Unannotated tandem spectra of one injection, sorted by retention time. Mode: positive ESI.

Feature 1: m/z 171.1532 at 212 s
**above 50% of base peak** 72.0460, 89.0728, 171.1528
**10-50%** 55.0556, 83.0873, 89.9418, 130.9692, 148.9802
**below 10%** 107.0880, 111.0467

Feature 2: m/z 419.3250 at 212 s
**above 50% of base peak** 57.0714, 71.0871, 85.1031, 149.0266
**below 10%** 72.0823, 74.0618, 86.0985, 127.1510, 180.1063, 337.1840

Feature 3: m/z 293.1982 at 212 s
**above 50% of base peak** 102.0936, 193.1429, 293.1969
**10-50%** 62.0615, 70.0667, 81.0716, 84.0827, 123.1196, 145.0527, 202.1117

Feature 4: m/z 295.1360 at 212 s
**above 50% of base peak** 120.0835
**10-50%** 84.0462, 136.0648, 162.0443, 166.0899
**below 10%** 103.0565, 130.0530, 134.0841, 186.0954, 295.1367

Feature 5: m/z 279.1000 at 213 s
**above 50% of base peak** 149.0267, 149.0776, 279.0992
**10-50%** 78.0389, 102.0396, 201.0507, 219.0616, 261.1319
**below 10%** 131.0665, 132.0507

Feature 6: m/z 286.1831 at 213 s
**above 50% of base peak** 70.0667
**10-50%** 86.0984, 116.0731, 127.0894, 143.1209, 155.0853, 286.1808
**below 10%** 126.8923, 166.0360, 229.1591

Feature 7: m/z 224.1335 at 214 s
**above 50% of base peak** 93.0719, 224.1330
**10-50%** 58.0666, 60.0824, 79.0559, 91.0563, 121.0676, 165.0582
**below 10%** 95.0511, 119.0522

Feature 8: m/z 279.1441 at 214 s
**above 50% of base peak** 149.0265, 149.0775
**10-50%** 78.0389, 102.0394, 201.0505, 219.0615, 261.1320
**below 10%** 72.0459, 132.0505, 173.0549

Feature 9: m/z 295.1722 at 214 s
**above 50% of base peak** 120.0834, 136.0787
**10-50%** 84.0462, 91.0562, 119.0518, 166.0899
**below 10%** 86.0982, 162.0444, 186.0958, 295.1721

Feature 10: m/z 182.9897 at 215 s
**above 50% of base peak** 124.0784
**10-50%** 96.0828, 110.0623, 113.9661, 166.0899
**below 10%** 56.9437, 138.0942

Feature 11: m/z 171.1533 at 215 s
**above 50% of base peak** 72.0460, 89.0729, 171.1528
**10-50%** 55.0556, 83.0873, 89.9419, 130.9693, 148.9806
**below 10%** 111.0829, 153.0939

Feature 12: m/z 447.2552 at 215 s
**above 50% of base peak** 72.0823
**10-50%** 60.0460, 84.0462, 86.0983, 102.0572, 132.1049, 173.1320, 201.1278, 219.1387, 229.1229

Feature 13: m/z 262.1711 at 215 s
**above 50% of base peak** 109.1035, 123.1195
**10-50%** 67.0559, 81.0716, 169.1259, 244.1603
**below 10%** 69.0715, 95.0879, 126.0250, 151.1151

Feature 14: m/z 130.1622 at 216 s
**above 50% of base peak** 130.1619
**10-50%** 87.0059, 88.1140
**below 10%** 57.0713, 74.0253, 74.0980, 78.0004, 113.9663

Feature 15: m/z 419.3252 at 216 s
**above 50% of base peak** 57.0714, 71.0871, 85.1030, 149.0266
**below 10%** 70.0667, 72.0825, 86.0985, 120.0833, 127.1506, 180.1065

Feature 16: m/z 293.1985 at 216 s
**above 50% of base peak** 102.0937, 193.1427, 293.1970
**10-50%** 62.0615, 70.0668, 81.0715, 84.0826, 123.1200, 145.0525, 202.1109

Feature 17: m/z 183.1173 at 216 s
**above 50% of base peak** 124.0784
**10-50%** 96.0828, 113.9661, 138.0943, 166.0899, 183.1167
**below 10%** 56.9437, 110.0624, 131.9773, 159.9725

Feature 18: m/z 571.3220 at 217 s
**above 50% of base peak** 70.0667, 230.1183
**10-50%** 72.0823, 86.0981, 215.1434
**below 10%** 102.0572, 129.0685, 133.0640, 213.0916, 243.1394

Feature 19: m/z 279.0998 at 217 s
**above 50% of base peak** 149.0266, 279.0994
**10-50%** 102.0394, 149.0776, 201.0508, 219.0617
**below 10%** 78.0389, 132.0503, 173.0555, 261.1324

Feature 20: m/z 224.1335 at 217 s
**above 50% of base peak** 93.0719, 224.1329
**10-50%** 58.0666, 79.0559, 91.0562, 121.0675, 165.0583
**below 10%** 60.0822, 95.0511, 119.0519

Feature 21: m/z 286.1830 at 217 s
**above 50% of base peak** 86.0983, 116.0732
**10-50%** 70.0667, 143.1210
**below 10%** 171.1165

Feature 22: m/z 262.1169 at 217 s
**above 50% of base peak** 109.1036
**10-50%** 67.0558, 81.0716, 123.1196, 126.0247, 184.1373, 206.0525, 262.1160
**below 10%** 69.0714, 244.1598

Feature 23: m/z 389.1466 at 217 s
**above 50% of base peak** 83.0874, 126.0942, 164.0742, 291.1766
**10-50%** 55.0557, 86.0983, 136.0787, 166.0896, 182.0853, 309.1874

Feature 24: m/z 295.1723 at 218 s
**above 50% of base peak** 136.0787
**10-50%** 91.0562, 119.0517
**below 10%** 86.0984, 295.1720

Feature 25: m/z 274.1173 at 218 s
**above 50% of base peak** 91.0562, 105.0722
**10-50%** 109.0673, 119.0515, 133.0675, 137.0627, 151.0788, 179.0744, 197.0850, 257.0902

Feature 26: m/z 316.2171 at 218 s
**above 50% of base peak** 102.0936, 316.2187
**10-50%** 72.0824, 81.0717, 84.0826, 86.0982, 123.1196, 171.1527, 199.1488
**below 10%** 115.0412

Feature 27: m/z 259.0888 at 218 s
**above 50% of base peak** 259.0880
**10-50%** 188.0858, 214.0656, 232.0766
**below 10%** 55.0556, 84.0824, 126.0939, 170.0748, 203.1910, 216.0814

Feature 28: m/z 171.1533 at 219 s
**above 50% of base peak** 72.0459, 89.0728, 171.1529
**10-50%** 55.0557, 83.0873, 89.9417, 130.9692, 148.9803
**below 10%** 111.0462, 125.0986

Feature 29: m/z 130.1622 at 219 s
**above 50% of base peak** 130.1619
**10-50%** 57.0714, 74.0980, 88.1140
**below 10%** 74.0254, 87.0059

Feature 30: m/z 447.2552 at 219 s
**above 50% of base peak** 72.0823
**10-50%** 60.0459, 84.0462, 86.0983, 102.0572, 132.1047, 201.1278, 219.1387, 229.1233
**below 10%** 55.0557

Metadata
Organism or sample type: Mus musculus
Acquired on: Q Exactive
Title: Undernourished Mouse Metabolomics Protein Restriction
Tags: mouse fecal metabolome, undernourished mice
